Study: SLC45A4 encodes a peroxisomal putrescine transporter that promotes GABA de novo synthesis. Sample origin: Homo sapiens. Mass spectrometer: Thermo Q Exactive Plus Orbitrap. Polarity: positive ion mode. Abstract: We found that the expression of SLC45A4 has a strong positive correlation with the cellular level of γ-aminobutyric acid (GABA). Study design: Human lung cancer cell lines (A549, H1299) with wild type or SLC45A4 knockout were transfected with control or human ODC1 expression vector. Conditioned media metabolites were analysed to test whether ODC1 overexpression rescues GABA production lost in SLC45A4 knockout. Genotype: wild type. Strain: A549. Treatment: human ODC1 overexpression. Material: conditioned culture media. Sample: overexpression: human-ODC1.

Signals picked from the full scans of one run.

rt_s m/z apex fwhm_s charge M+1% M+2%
72 424.363 4.7e4 6 - - -
72 454.291 4.1e4 2 - - -
72 438.343 1.2e5 6 - - -
72 768.538 7.5e4 4 - - -
72 832.562 6.4e4 5 2 104 -
72 546.400 6.3e4 5 - - -
72 453.168 5.7e4 4 - - -
72 590.426 5.0e4 4 - - -
72 496.348 4.9e4 3 - - -
72 427.305 4.8e4 4 - - -
72 428.337 4.4e4 2 - - -
72 698.469 4.1e4 4 - - -
73 493.313 1.2e5 5 - - -
73 658.473 1.1e5 5 - - -
73 449.349 1.1e5 6 - - -
73 460.270 9.7e4 7 - - -
73 614.447 8.9e4 5 - - -
73 438.379 8.3e4 11 - - -
73 570.422 8.3e4 5 - - -
73 482.405 7.4e4 9 - - -
73 526.432 5.6e4 6 - - -
73 537.340 5.4e4 4 - - -
73 702.500 9.7e4 5 - - -
73 394.353 7.2e4 13 - - -
73 742.495 6.1e4 4 - - -
73 595.935 2.2e5 7 - - -
73 526.395 8.1e4 6 - - -
73 116.107 4.7e4 6 - - -
73 593.938 4.7e4 8 - - -
73 623.446 4.5e4 4 - - -
73 138.066 3.7e4 2 - - -
74 667.472 4.6e4 3 - - -
74 75.100 4.1e4 6 - - -
74 746.526 8.3e4 6 - - -
74 495.340 6.3e4 5 - - -
74 225.029 4.7e4 5 - - -
75 451.314 1.7e5 5 2 47 -
75 429.302 7.8e4 7 - - -
75 490.330 7.6e4 5 - - -
75 540.890 7.6e4 10 - - -
75 555.890 6.7e4 11 - - -
75 786.521 5.8e4 5 - - -
75 512.343 5.2e4 4 - - -
75 495.869 5.1e4 3 - - -
75 238.165 3.8e4 3 - - -
75 884.594 1.2e5 5 1 56 -
75 340.394 1.1e5 4 - - -
75 316.321 8.9e4 8 - - -
75 580.910 6.7e4 12 - - -
75 790.552 6.5e4 5 - - -
75 495.842 6.1e4 3 - - -
75 928.620 5.9e4 4 - - -
75 468.317 5.6e4 5 - - -
75 153.103 4.3e4 5 - - -
75 473.328 1.4e5 5 2 51 -
75 517.354 5.8e4 2 - - -
75 160.062 5.4e4 9 - - -
75 830.547 5.3e4 4 - - -
75 250.178 4.7e4 3 - - -
75 257.179 4.1e4 3 - - -
75 86.061 4.0e4 5 - - -
76 478.860 7.0e4 17 - - -
76 129.018 4.1e4 6 - - -
76 284.331 1.8e5 5 1 21 -
77 645.430 7.2e4 4 - - -
77 751.124 5.7e4 3 - - -
77 139.087 4.3e4 4 - - -
78 593.905 1.0e5 10 - - -
78 768.151 4.5e4 2 - - -
78 214.180 4.2e4 7 - - -
78 274.274 1.7e5 5 - - -
78 609.401 1.4e5 4 2 71 -
78 733.482 9.5e4 4 2 98 -
78 539.883 7.5e4 12 - - -
78 689.456 7.5e4 5 2 108 -
78 760.585 5.3e4 4 - - -
78 341.316 4.2e4 2 - - -
79 653.427 2.1e5 4 2 69 -
79 631.414 1.8e5 4 2 71 -
79 587.387 1.1e5 4 2 53 -
79 598.914 1.0e5 11 - - -
79 326.254 9.0e4 18 - - -
79 667.443 7.8e4 4 2 78 -
79 536.886 6.5e4 8 - - -
79 565.376 5.8e4 2 - - -
79 799.521 4.6e4 2 - - -
79 399.178 4.4e4 76 - - -
79 230.140 4.3e4 6 - - -
79 719.466 2.1e5 4 2 71 -
79 807.518 9.7e4 4 2 69 -
79 244.264 7.3e4 4 - - -
79 304.285 5.9e4 4 - - -
79 238.180 4.8e4 4 - - -
80 763.492 1.4e5 5 2 95 -
80 711.469 7.6e4 5 2 97 -
80 755.494 7.3e4 5 2 76 -
80 829.532 6.6e4 4 2 87 -
80 777.508 6.0e4 3 2 99 -
80 168.102 4.5e4 11 - - -
80 209.173 4.1e4 6 - - -
80 741.479 2.1e5 5 2 64 -
80 676.443 7.0e4 3 - - -
80 703.574 5.1e4 3 - - -
80 282.191 4.6e4 7 - - -
80 785.505 1.3e5 4 2 71 -
80 272.258 5.0e4 5 - - -
80 252.189 4.3e4 8 - - -
81 716.937 1.1e5 4 2 48 -
81 297.217 1.1e5 5 - - -
81 673.412 7.6e4 5 - - -
81 760.461 5.9e4 6 - - -
81 205.994 4.4e4 3 - - -
81 344.207 4.2e4 5 - - -
81 273.167 1.2e5 7 - - -
81 328.212 8.3e4 6 - - -
81 351.213 7.8e4 7 - - -
81 608.386 7.1e4 14 - - -
81 172.058 6.5e4 94 - - -
81 437.291 5.3e4 2 - - -
81 416.286 5.1e4 4 - - -
81 200.201 4.9e4 3 - - -
81 443.273 4.9e4 5 - - -
81 527.996 4.9e4 3 - - -
81 465.286 4.7e4 5 - - -
81 223.154 4.6e4 6 - - -
81 393.265 4.4e4 3 - - -
82 496.304 1.8e5 6 2 58 -
82 716.435 1.8e5 5 1 30 -
82 474.291 1.4e5 8 - - -
82 476.307 1.3e5 20 - - -
82 496.339 1.2e5 5 - - -
82 738.448 1.0e5 6 2 86 -
82 524.371 9.6e4 5 - - -
82 564.359 9.1e4 20 - - -
82 548.364 6.2e4 5 - - -
82 230.248 6.1e4 5 - - -
82 542.337 6.0e4 3 - - -
82 592.391 5.6e4 6 - - -
82 369.223 5.4e4 5 - - -
82 460.311 5.3e4 3 - - -
82 648.380 5.2e4 19 - - -
82 522.356 5.2e4 2 - - -
82 636.417 5.1e4 3 - - -
82 169.170 5.1e4 4 - - -
82 415.278 5.0e4 4 - - -
82 395.239 4.9e4 4 - - -
82 692.406 4.4e4 5 - - -
82 432.281 1.9e5 19 - - -
82 452.278 9.2e4 7 - - -
82 495.314 8.0e4 5 - - -
82 345.231 6.4e4 19 - - -
82 421.260 6.4e4 5 - - -
82 652.412 6.1e4 10 - - -
82 242.100 4.9e4 12 - - -
82 413.250 4.2e4 3 - - -
82 520.333 1.1e5 21 - - -
82 512.986 5.7e4 2 - - -
82 459.304 5.4e4 4 - - -
82 155.118 5.2e4 20 - - -
82 760.963 4.9e4 4 - - -
82 226.144 4.9e4 28 - - -
82 539.341 4.6e4 3 - - -
83 372.223 1.3e5 18 - - -
83 563.347 8.1e4 6 - - -
83 322.213 6.3e4 16 - - -
83 474.793 6.0e4 8 - - -
83 177.038 4.5e4 9 - - -
83 261.131 1.5e5 18 - - -
83 430.265 7.0e4 14 - - -
83 289.126 7.0e4 16 - - -
83 185.165 5.5e4 19 - - -
84 194.041 8.0e4 18 - - -
84 517.328 5.5e4 4 - - -
84 183.062 1.7e5 18 - - -
84 451.288 9.2e4 6 - - -
84 429.275 6.0e4 11 - - -
84 240.152 4.8e4 22 - - -
84 232.047 4.3e4 7 - - -
84 210.019 1.1e5 17 - - -
84 473.301 7.4e4 5 - - -
84 319.136 7.1e4 20 - - -
84 291.972 5.6e4 14 - - -
84 305.157 5.3e4 12 - - -
84 433.284 4.3e4 3 - - -
84 296.100 3.8e4 3 - - -
84 143.995 3.8e4 5 - - -
85 245.100 1.1e5 27 - - -
85 247.004 8.6e4 16 - - -
85 141.005 7.7e4 16 - - -
85 111.067 6.0e4 22 - - -
85 309.217 5.8e4 19 - - -
85 185.021 1.7e5 17 - - -
85 218.034 1.6e5 18 - - -
85 206.028 1.4e5 16 - - -
85 250.995 1.1e5 15 - - -
85 203.995 7.8e4 68 - - -
85 323.040 5.8e4 10 - - -
85 214.997 5.1e4 20 - - -
85 235.018 5.0e4 8 - - -
85 121.040 4.3e4 23 - - -
85 516.302 4.1e4 2 - - -
85 138.066 3.9e4 5 - - -
85 262.982 1.9e5 17 - - -
85 242.053 1.1e5 19 - - -
85 139.018 1.0e5 18 - - -
85 416.249 8.7e4 21 - - -
85 339.018 7.7e4 10 - - -
85 229.013 7.4e4 17 - - -
85 224.128 6.4e4 25 - - -
85 116.107 6.2e4 27 - - -
85 407.262 5.8e4 5 - - -
85 323.197 5.0e4 17 - - -
85 158.118 4.9e4 10 - - -
85 187.058 4.5e4 16 - - -
85 163.100 4.4e4 12 - - -
85 206.129 4.2e4 3 - - -
85 209.139 3.9e4 16 - - -
86 180.102 1.2e5 25 - - -
86 128.954 1.1e5 18 - - -
86 158.996 6.8e4 14 - - -
86 202.056 6.4e4 17 - - -
86 129.139 6.0e4 8 - - -
86 460.276 5.6e4 16 - - -
86 152.203 5.6e4 13 - - -
86 446.260 5.5e4 18 - - -
86 252.171 5.1e4 21 - - -
86 160.181 4.8e4 5 - - -
86 525.307 4.5e4 5 - - -
86 200.237 3.9e4 12 - - -
86 124.024 1.4e5 18 - - -
86 106.087 1.4e5 25 - - -
86 275.110 1.2e5 19 - - -
86 280.954 1.0e5 19 - - -
86 98.976 9.1e4 16 - - -
86 188.176 8.7e4 10 - - -
86 156.088 7.4e4 21 - - -
86 186.996 6.6e4 17 - - -
86 146.019 6.3e4 20 - - -
86 267.144 5.1e4 34 - - -
86 218.108 5.0e4 11 - - -
86 338.968 4.8e4 8 - - -
86 208.075 3.8e4 7 - - -
86 141.066 3.8e4 7 - - -
86 154.005 9.4e4 15 - - -
86 297.991 8.3e4 15 - - -
86 100.087 7.9e4 19 - - -
86 256.024 7.8e4 19 - - -
86 298.186 5.2e4 44 - - -
86 152.071 5.0e4 19 - - -
86 120.056 4.0e4 4 - - -
87 138.055 5.3e4 43 - - -
87 547.320 4.8e4 14 - - -
87 159.008 3.9e4 7 - - -
87 157.170 1.1e5 20 - - -
87 127.123 7.4e4 23 - - -
87 209.969 4.7e4 11 - - -
87 183.025 6.4e4 18 - - -
87 134.118 4.9e4 19 - - -
87 153.103 3.8e4 3 - - -
88 133.983 2.1e5 21 - - -
88 158.013 1.6e5 19 - - -
88 314.181 1.6e5 20 - - -
88 265.177 1.5e5 20 - - -
88 358.207 1.3e5 21 - - -
88 166.055 1.2e5 17 - - -
88 201.026 1.2e5 16 - - -
88 270.040 5.8e4 15 - - -
88 186.043 4.7e4 12 - - -
88 146.081 4.1e4 6 - - -
88 90.056 4.1e4 6 - - -
88 219.110 1.1e5 20 - - -
88 301.205 7.1e4 19 - - -
88 234.170 6.2e4 21 - - -
88 202.180 6.1e4 21 - - -
88 93.022 4.3e4 2 - - -
88 202.144 4.0e4 18 - - -
88 260.044 1.0e5 13 - - -
88 141.113 7.1e4 29 - - -
88 161.165 4.2e4 20 - - -
89 253.128 6.5e4 29 - - -
89 178.994 4.7e4 10 - - -
89 503.294 4.4e4 3 - - -
89 76.076 4.4e4 13 - - -
90 231.084 1.5e5 26 - - -
90 533.885 1.2e5 5 - - -
90 568.921 6.6e4 2 - - -
90 930.708 4.8e4 5 - - -
90 589.940 4.5e4 2 - - -
90 591.345 4.2e4 8 - - -
90 692.406 4.0e4 4 - - -
90 600.923 3.9e4 4 - - -
90 183.051 3.8e4 4 - - -
90 190.988 3.8e4 2 - - -
90 551.915 4.9e4 3 - - -
90 199.999 4.8e4 18 - - -
90 253.175 4.3e4 3 - - -
90 610.932 1.9e5 5 1 31 -
90 162.907 9.3e4 28 - - -
90 593.905 6.4e4 10 - - -
90 282.118 3.9e4 18 - - -
91 104.071 6.1e4 41 - - -
91 173.129 4.9e4 20 - - -
91 158.097 4.1e4 34 - - -
91 239.978 1.1e5 22 - - -
91 799.765 6.1e4 11 - - -
91 103.132 5.1e4 23 - - -
91 233.993 3.8e4 12 - - -
92 159.970 1.0e5 31 - - -
92 89.116 6.0e4 22 - - -
92 516.302 5.2e4 14 - - -
92 117.030 4.5e4 7 - - -
92 177.112 3.8e4 5 - - -
92 270.155 1.4e5 26 - - -
92 201.997 5.1e4 24 - - -
92 232.014 4.4e4 3 - - -
92 188.128 4.3e4 24 - - -
92 115.062 4.1e4 10 - - -
92 204.016 4.0e4 3 - - -
92 256.014 1.4e5 22 - - -
92 668.822 1.1e5 13 - - -
92 402.233 9.8e4 22 - - -
92 590.963 4.4e4 3 - - -
92 232.047 4.1e4 20 - - -
92 141.102 4.1e4 16 - - -
93 224.149 4.7e4 32 - - -
93 216.028 7.1e4 19 - - -
93 129.139 4.0e4 6 - - -
93 335.181 6.3e4 36 - - -
93 604.354 5.3e4 20 - - -
93 525.307 5.0e4 7 - - -
93 241.973 4.5e4 15 - - -
93 215.223 4.5e4 6 - - -
93 182.139 3.9e4 2 - - -
94 96.056 4.0e4 27 - - -
94 93.022 3.8e4 7 - - -
94 75.100 5.9e4 33 - - -
94 121.065 3.9e4 15 - - -
94 160.076 8.9e4 18 - - -
94 197.001 5.5e4 16 - - -
94 235.118 4.9e4 29 - - -
94 163.001 4.3e4 5 - - -
95 181.015 7.8e4 16 - - -
95 183.051 4.2e4 8 - - -
95 75.045 1.1e5 19 - - -
95 257.179 5.7e4 20 - - -
95 341.252 4.3e4 27 - - -
95 224.980 3.9e4 12 - - -
95 560.328 5.4e4 22 - - -
95 242.023 4.5e4 27 - - -
96 100.051 6.2e4 28 - - -
96 169.126 5.2e4 35 - - -
96 178.107 4.7e4 35 - - -
96 584.356 4.3e4 3 - - -
96 180.095 3.9e4 27 - - -
97 74.061 7.7e4 41 - - -
98 94.066 4.5e4 23 - - -
98 354.264 3.9e4 13 - - -
98 115.062 4.0e4 12 - - -
99 116.046 3.8e4 21 - - -
100 567.942 2.1e5 14 - - -
100 539.883 2.0e5 6 - - -
100 573.912 1.8e5 8 - - -
100 478.860 1.8e5 6 1 19 -
100 586.963 1.8e5 14 1 19 -
100 593.937 1.3e5 10 - - -
100 583.932 9.5e4 9 - - -
100 509.884 9.2e4 11 - - -
100 685.849 8.5e4 14 - - -
100 556.886 7.3e4 16 - - -
100 587.927 7.3e4 7 - - -
100 612.960 7.2e4 14 - - -
100 600.922 4.9e4 10 - - -
100 657.944 4.3e4 7 - - -
100 526.911 4.0e4 10 - - -
100 232.998 4.0e4 2 - - -
100 345.931 3.8e4 2 - - -
100 512.895 1.1e5 5 - - -
100 591.887 1.1e5 10 - - -
100 616.941 5.5e4 15 - - -
101 205.143 5.1e4 28 - - -
101 616.917 4.0e4 2 - - -
101 636.908 3.8e4 5 - - -
101 612.940 1.9e5 7 1 35 -
101 540.890 1.6e5 10 - - -
101 610.931 1.4e5 2 1 26 -
101 401.207 1.3e5 33 - - -
101 617.887 1.1e5 8 - - -
101 577.872 9.4e4 7 - - -
101 586.932 7.9e4 5 - - -
101 593.905 5.6e4 4 - - -
101 583.896 5.2e4 3 - - -
101 596.914 4.1e4 4 - - -
101 631.964 3.9e4 5 - - -
102 392.288 4.3e4 20 - - -
107 591.888 2.1e5 1 - - -
107 617.887 2.0e5 2 - - -
107 657.944 1.8e5 1 - - -
107 205.994 4.3e4 23 - - -
107 202.144 3.9e4 16 - - -
107 495.868 1.8e5 1 - - -
